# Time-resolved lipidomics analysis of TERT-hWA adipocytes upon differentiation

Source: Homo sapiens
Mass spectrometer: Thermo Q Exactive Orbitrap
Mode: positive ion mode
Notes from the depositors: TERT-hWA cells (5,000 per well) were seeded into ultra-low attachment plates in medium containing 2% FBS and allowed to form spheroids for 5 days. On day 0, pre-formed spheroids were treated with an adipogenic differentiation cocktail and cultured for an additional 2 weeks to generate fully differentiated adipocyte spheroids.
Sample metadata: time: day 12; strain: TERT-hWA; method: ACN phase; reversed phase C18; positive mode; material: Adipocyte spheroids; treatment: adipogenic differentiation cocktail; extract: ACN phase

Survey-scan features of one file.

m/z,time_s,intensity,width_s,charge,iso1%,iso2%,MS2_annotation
628.1954,322,1.1e6,11,1,52,38,
615.4560,322,5.8e5,11,2,69,-,
656.2267,322,2.7e5,11,1,44,35,
472.3792,322,2.1e5,72,1,32,-,
593.4428,324,5.9e5,11,2,70,-,
568.4788,324,2.5e5,11,-,-,-,C30H66NO8+
284.2950,327,8.1e5,16,1,20,-,
634.4473,327,4.8e5,8,-,-,-,
571.3792,327,3.1e5,8,-,-,-,
606.4158,327,2.0e5,8,-,-,-,
571.4297,330,4.9e5,11,2,64,-,
524.4527,330,2.0e5,14,-,-,-,
549.4166,333,4.7e5,11,2,65,-,
413.2667,338,1.1e7,67,1,27,4,
429.2408,338,2.7e6,73,1,26,6,
803.5440,338,1.0e6,24,1,56,15,
454.2934,338,5.6e5,75,1,26,-,
527.4036,338,3.5e5,14,2,81,-,
436.3427,341,2.4e7,51,1,29,4,
391.2847,341,2.3e7,49,1,27,-,
505.3901,341,3.0e5,8,2,58,-,
492.4054,343,6.4e5,24,1,32,8,
422.3269,343,4.7e5,67,1,31,-,C25H44NO4+
450.3583,343,3.1e5,49,1,25,-,
560.4235,343,2.7e5,51,1,39,-,
300.8957,343,2.5e5,482,-,-,-,
590.3977,346,5.2e5,49,1,38,11,
562.3664,346,3.3e5,51,-,-,-,
483.3775,346,2.6e5,16,-,-,-,
368.8830,346,2.5e5,439,-,-,-,
436.8708,346,1.9e5,383,-,-,-,
416.3738,349,9.6e6,11,1,26,4,
371.3159,349,8.2e6,13,1,24,3,Di(2-ethylhexyl) adipate; C22H42O4 [M+H]+
393.2981,349,5.9e6,13,1,25,3,
388.3427,349,3.9e6,13,1,26,3,C22H46NO4+
409.2721,349,7.7e5,13,1,24,-,
783.5752,349,4.4e5,13,1,52,-,
402.3581,349,2.4e5,19,1,24,-,
506.3675,352,2.2e5,51,-,-,-,
504.3608,360,3.6e6,54,-,-,-,
538.1455,362,3.7e5,21,1,45,35,
545.3399,362,3.7e5,49,-,-,-,
459.3028,365,7.5e5,54,1,34,6,
478.1786,365,3.1e5,43,1,33,21,
476.3295,368,2.4e6,54,1,32,-,
505.3642,373,1.2e6,54,-,-,-,
481.2848,373,7.6e5,48,1,32,6,
497.2588,373,2.3e5,46,-,-,-,
702.2144,376,8.6e5,13,1,62,46,
983.5658,376,2.5e5,19,1,63,25,
419.3161,381,1.6e6,56,1,27,4,
465.3777,381,4.6e5,78,1,16,-,
368.4255,381,4.5e5,37,1,28,-,
457.2721,384,3.5e5,51,1,28,-,
441.2981,386,1.2e6,59,1,29,5,
464.3742,389,1.5e6,78,-,-,-,
548.3873,397,1.4e6,11,1,36,-,
503.3293,397,9.7e5,11,1,31,-,
520.3558,397,6.3e5,8,1,33,-,
525.3114,397,2.2e5,8,-,-,-,
442.3320,397,1.9e5,45,1,39,-,
255.0590,405,2.0e5,348,-,-,-,
312.3265,410,2.6e5,51,1,20,-,
824.5298,413,2.3e5,11,1,43,-,PI 32:2; C41H75O13P [M+NH4]+
338.3421,416,6.7e5,14,1,22,-,
433.3320,416,5.7e5,40,1,29,-,
455.3139,416,5.3e5,38,1,31,-,
479.3939,416,2.1e5,43,-,-,-,
478.3900,424,6.6e5,48,-,-,-,
575.3741,424,2.1e5,11,1,45,-,
612.1643,429,6.1e5,13,1,54,41,
552.1977,432,9.6e5,27,1,47,33,
776.2333,432,6.2e5,11,1,76,58,
676.4920,437,1.9e5,30,1,41,-,PC 28:1; C36H70NO8P [M+H]+
702.5080,443,6.9e5,22,1,45,12,PC 30:2; C38H72NO8P [M+H]+
447.3475,448,5.0e6,40,1,30,5,
469.3297,448,4.6e6,37,1,30,5,
492.4055,448,4.4e6,40,1,31,6,
485.3036,448,1.2e6,40,1,31,6,
576.4057,464,3.8e5,11,1,48,-,
425.3633,472,3.9e5,48,1,32,-,
483.3454,475,6.7e5,35,1,32,5,
461.3633,475,6.0e5,35,-,-,-,
506.4214,475,5.2e5,35,1,35,7,C31H56NO4+
470.4212,475,3.4e5,48,1,33,-,
852.5609,477,4.1e5,13,1,46,18,PI 34:2; C43H79O13P [M+NH4]+
826.5452,480,6.1e5,13,1,48,15,PI 32:1; C41H77O13P [M+NH4]+
549.4889,480,1.9e5,11,1,39,-,C35H66O5 [M+H-H2O]+
876.5609,483,5.7e5,11,1,53,15,
902.5767,483,2.1e5,16,1,46,-,PI 38:5; C47H81O13P [M+NH4]+
516.4269,491,3.0e5,22,1,34,-,C29H54O6 [M+NH4]+
521.3823,491,2.5e5,19,1,34,-,C29H54O6 [M+Na]+
544.4582,491,1.9e5,19,1,36,-,
734.4979,494,9.6e5,16,1,43,11,PS 32:1; C38H72NO10P [M+H]+
850.2525,494,4.5e5,11,1,76,67,
804.5547,494,2.3e5,22,1,50,-,PC 38:7; C46H78NO8P [M+H]+
686.1833,499,4.8e5,13,1,60,51,
462.3625,499,2.7e5,21,1,24,-,
467.3173,499,2.1e5,19,1,30,-,
626.2164,502,1.4e6,19,1,56,40,
490.3931,502,1.8e5,19,1,29,-,
675.5442,507,5.6e5,24,1,46,10,SM 32:1;O2; C37H75N2O6P [M+H]+
678.5075,510,6.0e5,24,1,39,10,PC 28:0; C36H72NO8P [M+H]+
847.6039,510,3.8e5,11,1,45,-,
553.3902,512,5.0e5,13,1,34,-,
531.4082,512,3.7e5,13,1,30,-,
576.4660,512,1.9e5,13,-,-,-,
730.5384,515,2.0e7,21,1,45,11,C40H77NO8P+
701.5598,515,4.9e5,24,1,41,11,SM 34:2;O2; C39H77N2O6P [M+H]+
820.5080,515,2.6e5,24,1,49,-,
754.5320,515,1.8e5,29,-,-,-,
704.5230,518,7.4e6,27,1,44,10,C38H75NO8P+
688.4917,523,3.0e6,13,1,43,9,
752.5201,523,1.3e6,24,1,46,-,C40H76NO8P [M+Na]+
726.5049,523,5.9e5,24,1,45,-,C38H74NNaO8P+
710.4735,523,3.0e5,13,1,41,-,
759.5878,526,4.6e6,13,1,43,11,
570.5476,526,1.1e6,13,1,40,8,
764.5437,526,8.9e5,13,1,41,12,
742.5613,526,5.9e5,13,1,40,-,
755.5574,526,4.3e5,16,-,-,-,
786.5252,526,4.2e5,13,1,41,-,
758.5843,526,2.5e5,13,-,-,-,
662.4761,528,3.1e5,19,1,44,-,
1194.8194,531,2.1e5,11,1,102,46,
780.5547,544,8.0e5,24,1,49,-,PC 36:5; C44H78NO8P [M+H]+
756.5549,547,8.3e5,56,-,-,-,PC 34:3; C42H78NO8P [M+H]+
854.5765,547,4.4e5,13,1,54,-,PI 34:1; C43H81O13P [M+NH4]+
689.5599,550,2.8e5,24,1,42,-,
738.5079,553,3.6e5,13,1,42,-,C41H73NO8P+
924.2711,553,3.0e5,13,1,81,81,
757.5582,555,3.9e5,62,-,-,-,
904.5921,555,2.5e5,19,1,50,-,
718.5391,558,5.3e5,24,1,40,11,
752.4898,569,1.2e6,13,1,55,14,
762.5292,569,5.3e5,19,1,46,11,PS 34:1; C40H76NO10P [M+H]+
353.2478,569,4.0e5,13,1,29,-,
760.2020,569,3.7e5,13,1,69,53,
443.2799,569,2.9e5,13,1,32,-,
544.4583,569,2.5e5,16,1,34,-,C31H58O6 [M+NH4]+
549.4137,569,2.1e5,16,1,30,-,C31H58O6 [M+Na]+
383.2220,569,1.9e5,13,-,-,-,
547.4003,571,3.1e5,13,1,40,-,
569.3824,571,2.9e5,11,1,37,-,
700.2353,574,6.6e5,13,1,66,48,
806.5700,574,4.6e5,24,1,54,-,PC 38:6; C46H80NO8P [M+H]+
556.8607,577,2.7e5,338,-,-,-,
624.8481,577,2.0e5,314,-,-,-,
536.1659,582,2.0e6,16,1,47,31,
764.5218,585,4.1e5,16,1,51,-,C43H75NO8P+
738.6463,590,1.9e7,22,1,43,10,
758.5687,590,1.5e7,30,1,47,12,C42H81NO8P+
703.5751,590,7.3e6,24,1,44,10,
760.6280,590,2.6e6,22,1,47,11,
780.5507,590,1.7e6,30,1,49,-,C42H80NO8P [M+Na]+
737.6400,590,8.1e5,22,-,-,-,
722.5117,590,3.8e5,16,1,45,-,C41H73NO7P+
828.6147,590,3.8e5,19,1,40,-,
848.5388,590,3.3e5,30,1,50,-,
725.5571,593,9.4e5,24,1,47,9,
732.6217,593,8.4e5,22,1,43,11,
732.6084,593,5.9e5,27,1,45,-,
728.5207,593,4.6e5,24,1,47,-,
757.5821,593,3.6e5,19,2,100,-,
812.4928,593,3.5e5,24,1,40,39,
732.5540,596,1.2e8,24,1,44,11,
706.5384,596,4.3e6,24,1,42,11,C38H76NO8P [M+H]+
782.5687,596,2.9e6,24,1,51,-,
808.5843,596,1.3e6,24,1,52,-,
743.5443,596,6.3e5,19,2,82,-,
890.5095,596,4.5e5,24,1,56,13,
739.5960,596,2.8e5,22,1,41,-,
768.0435,596,2.6e5,22,1,23,-,
754.5350,598,1.4e7,24,1,45,10,
822.5225,598,3.0e6,22,1,49,12,
755.0368,598,1.2e6,22,1,17,11,
770.5085,598,7.7e5,22,1,45,19,
732.4999,598,7.4e5,22,1,35,-,
732.4665,598,3.0e5,24,1,42,-,
958.4983,598,2.1e5,24,1,52,-,
839.5112,598,2.1e5,22,1,47,-,
716.5230,601,2.9e6,16,1,46,12,PE 34:2; C39H74NO8P [M+H]+
738.5036,601,3.8e5,16,1,43,-,C39H74NNaO8P+
804.5510,601,3.4e5,24,1,52,-,
690.5072,604,1.5e7,14,1,42,10,
712.4891,604,1.9e6,14,1,42,10,
802.4581,604,3.1e5,16,1,29,-,
762.5014,604,3.0e5,14,1,55,-,
740.5217,606,2.5e6,16,1,51,16,C41H75NO8P+
766.5379,606,8.7e5,16,1,62,24,C43H77NO8P+
734.4718,606,6.4e5,16,1,42,-,
906.6058,606,1.9e5,14,-,-,-,
870.4446,606,1.8e5,14,-,-,-,
998.2894,612,2.9e5,11,1,90,71,
554.5622,620,2.4e5,16,1,37,-,
509.5046,623,5.1e5,19,1,37,-,C32H65N2O2+
531.4865,623,2.1e5,16,1,35,-,
765.0646,625,3.4e5,19,1,38,-,
860.5707,628,2.0e5,19,1,47,-,
753.6137,631,1.3e8,24,1,45,12,
